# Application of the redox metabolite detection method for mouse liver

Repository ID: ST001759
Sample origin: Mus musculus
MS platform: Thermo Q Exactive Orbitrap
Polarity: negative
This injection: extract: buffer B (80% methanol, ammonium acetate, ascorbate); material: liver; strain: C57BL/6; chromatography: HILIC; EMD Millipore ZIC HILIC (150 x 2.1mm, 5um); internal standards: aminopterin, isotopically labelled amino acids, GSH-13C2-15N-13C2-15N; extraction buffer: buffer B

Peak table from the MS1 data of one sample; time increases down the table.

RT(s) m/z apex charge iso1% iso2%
294 147.045 5.8e4 - - -
294 321.011 5.3e4 - - -
294 371.009 4.9e4 - - -
294 487.132 4.0e4 1 21 -
294 509.218 3.6e4 1 24 -
294 93.019 3.0e4 - - -
294 821.578 2.7e4 - - -
294 431.587 2.3e4 - - -
294 425.013 1.9e4 - - -
294 230.986 1.8e4 - - -
295 249.049 2.0e4 - - -
295 281.018 5.9e4 - - -
295 411.110 3.6e4 - - -
295 151.077 2.9e4 - - -
295 125.900 2.8e4 - - -
295 136.974 2.7e4 - - -
295 137.941 2.1e4 - - -
297 173.096 2.6e4 - - -
297 167.058 2.1e4 - - -
297 253.145 2.0e4 - - -
297 97.029 1.8e4 - - -
298 305.037 1.3e5 1 16 -
298 96.977 1.2e5 - - -
298 232.925 4.9e4 - - -
298 173.082 3.4e4 - - -
298 386.983 2.9e4 - - -
298 201.113 2.2e4 - - -
298 160.950 2.1e4 - - -
298 153.992 2.1e4 - - -
298 162.093 2.0e4 - - -
300 250.057 4.1e4 - - -
300 555.240 2.7e4 - - -
300 394.965 2.7e4 - - -
300 201.058 2.5e4 - - -
300 344.036 2.2e4 - - -
300 235.134 2.2e4 - - -
300 842.561 2.0e4 - - -
300 312.914 1.9e4 - - -
301 254.698 7.2e4 - - -
301 109.041 2.6e4 - - -
301 211.134 2.0e4 - - -
301 108.046 2.0e4 - - -
301 159.030 1.9e4 - - -
301 197.958 1.8e4 - - -
301 295.207 1.8e4 - - -
301 170.082 1.8e4 - - -
303 373.042 4.5e4 - - -
303 320.093 2.8e4 - - -
303 241.048 2.8e4 - - -
303 144.976 2.8e4 - - -
303 114.020 2.5e4 - - -
303 105.056 1.9e4 - - -
303 183.968 1.8e4 - - -
303 141.056 1.8e4 - - -
306 123.045 2.0e4 - - -
307 129.019 1.2e5 - - -
307 199.038 8.8e4 - - -
307 207.012 3.8e4 - - -
307 95.986 2.5e4 - - -
307 165.997 2.1e4 - - -
307 267.144 2.1e4 - - -
307 187.025 1.9e4 - - -
307 291.160 1.8e4 - - -
307 251.165 1.8e4 - - -
307 112.999 1.8e4 - - -
309 160.062 7.7e4 - - -
309 93.018 2.7e4 - - -
309 89.033 2.5e4 - - -
309 139.077 2.2e4 - - -
309 187.061 2.2e4 - - -
309 116.072 2.0e4 - - -
310 89.002 5.0e4 - - -
310 89.035 4.4e4 - - -
310 167.994 3.3e4 - - -
310 326.852 2.5e4 - - -
310 222.002 2.4e4 - - -
310 179.056 2.2e4 - - -
310 278.951 2.1e4 - - -
310 227.129 2.0e4 - - -
312 96.009 6.0e4 - - -
312 89.047 5.2e4 - - -
312 89.015 4.3e4 - - -
312 141.007 3.2e4 - - -
312 172.987 2.6e4 - - -
312 161.981 2.4e4 - - -
312 154.015 2.2e4 - - -
312 288.986 2.1e4 - - -
312 159.103 1.9e4 - - -
312 94.030 1.9e4 - - -
312 236.998 1.8e4 - - -
313 129.019 1.2e5 - - -
313 115.021 5.9e4 - - -
313 284.998 5.7e4 - - -
313 394.966 5.4e4 - - -
313 136.035 3.8e4 - - -
313 189.058 3.5e4 - - -
313 192.998 3.1e4 - - -
313 194.906 3.0e4 - - -
313 105.056 2.0e4 - - -
313 339.328 1.9e4 - - -
